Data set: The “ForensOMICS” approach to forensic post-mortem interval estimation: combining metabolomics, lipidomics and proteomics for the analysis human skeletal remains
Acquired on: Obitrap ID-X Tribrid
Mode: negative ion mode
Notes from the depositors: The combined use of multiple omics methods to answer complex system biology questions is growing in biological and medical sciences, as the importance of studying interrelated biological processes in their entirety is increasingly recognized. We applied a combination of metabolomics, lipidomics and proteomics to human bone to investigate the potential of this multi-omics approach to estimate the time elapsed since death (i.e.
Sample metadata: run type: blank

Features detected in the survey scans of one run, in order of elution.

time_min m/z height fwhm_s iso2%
10.27 564.818 2.2e4 9 -
10.27 1003.654 2.1e4 7 -
10.27 925.644 2.1e4 4 -
10.28 624.862 2.4e4 15 -
10.28 530.865 2.3e4 3 -
10.28 904.567 2.3e4 3 -
10.28 982.675 2.1e4 2 -
10.29 946.612 2.5e4 2 -
10.29 832.655 2.4e4 2 -
10.29 1191.922 2.3e4 3 -
10.29 980.590 2.7e4 6 -
10.29 406.305 2.5e4 7 -
10.29 905.691 2.4e4 3 -
10.29 949.590 2.3e4 1 -
10.29 559.306 2.3e4 14 -
10.29 1000.686 2.1e4 2 -
10.29 398.885 2.1e4 22 -
10.30 842.562 2.6e4 4 -
10.31 787.479 2.1e4 5 -
10.31 477.342 2.3e4 17 -
10.32 459.882 2.6e4 13 -
10.32 850.815 2.1e4 6 -
10.33 766.782 2.1e4 3 -
10.33 1112.672 2.2e4 2 -
10.33 530.865 2.3e4 5 -
10.33 359.261 2.1e4 5 -
10.34 929.594 2.8e4 4 -
10.34 536.197 2.4e4 19 -
10.34 1104.876 2.3e4 4 -
10.34 676.393 2.2e4 7 -
10.34 700.794 2.2e4 10 -
10.34 607.324 2.1e4 4 -
10.34 980.591 2.6e4 4 -
10.34 932.615 2.6e4 11 -
10.34 761.612 2.4e4 4 -
10.34 678.362 2.3e4 3 -
10.34 748.432 2.2e4 2 -
10.34 608.320 2.1e4 22 -
10.34 858.563 2.6e4 6 -
10.34 458.864 2.1e4 26 -
10.35 842.548 2.2e4 2 -
10.35 518.300 2.4e4 10 -
10.35 469.127 2.4e4 4 -
10.35 965.632 2.3e4 12 -
10.35 1033.685 2.2e4 12 -
10.36 938.699 2.3e4 10 -
10.36 925.644 2.2e4 6 -
10.36 946.611 2.9e4 4 -
10.36 951.590 2.3e4 4 -
10.36 370.159 2.2e4 12 -
10.36 598.852 2.5e4 4 -
10.37 1193.925 2.4e4 3 -
10.37 469.911 2.6e4 11 -
10.37 1079.840 2.1e4 2 -
10.37 872.630 2.0e4 3 -
10.37 1040.646 2.1e4 8 -
10.38 356.844 2.1e4 5 -
10.38 854.605 2.1e4 2 -
10.39 804.586 2.5e4 4 -
10.39 537.899 2.2e4 12 -
10.39 488.886 2.1e4 3 -
10.39 526.852 3.0e4 7 -
10.39 1121.688 2.1e4 5 -
10.39 1033.629 2.0e4 4 -
10.40 594.840 3.1e4 9 -
10.40 899.628 2.8e4 7 -
10.40 632.806 2.7e4 6 -
10.40 832.654 2.4e4 7 -
10.40 859.590 2.2e4 10 -
10.40 825.541 2.8e4 15 -
10.40 420.897 2.4e4 2 -
10.40 1002.652 3.2e4 22 -
10.40 1088.747 2.8e4 6 -
10.40 761.614 2.5e4 2 -
10.40 971.639 2.3e4 7 -
10.40 1079.838 2.2e4 1 -
10.40 559.306 2.1e4 2 -
10.40 1028.686 2.1e4 2 -
10.40 501.145 2.0e4 9 -
10.41 1122.692 2.5e4 2 -
10.41 561.303 2.0e4 2 -
10.41 612.298 2.4e4 6 -
10.42 1111.660 2.8e4 4 -
10.42 800.507 2.4e4 2 -
10.42 842.539 2.3e4 2 -
10.42 1109.855 2.0e4 4 -
10.42 1003.655 2.9e4 5 -
10.42 1024.634 2.1e4 5 -
10.42 758.461 2.0e4 5 -
10.42 885.599 2.0e4 5 -
10.42 798.424 3.7e4 4 -
10.42 1022.637 3.7e4 6 -
10.42 590.822 2.5e4 8 -
10.42 685.608 2.3e4 4 -
10.42 458.864 2.2e4 3 -
10.43 1036.673 2.4e4 15 -
10.43 508.874 2.4e4 8 -
10.43 599.327 2.2e4 2 -
10.43 1041.650 2.0e4 2 -
10.43 951.587 2.6e4 5 -
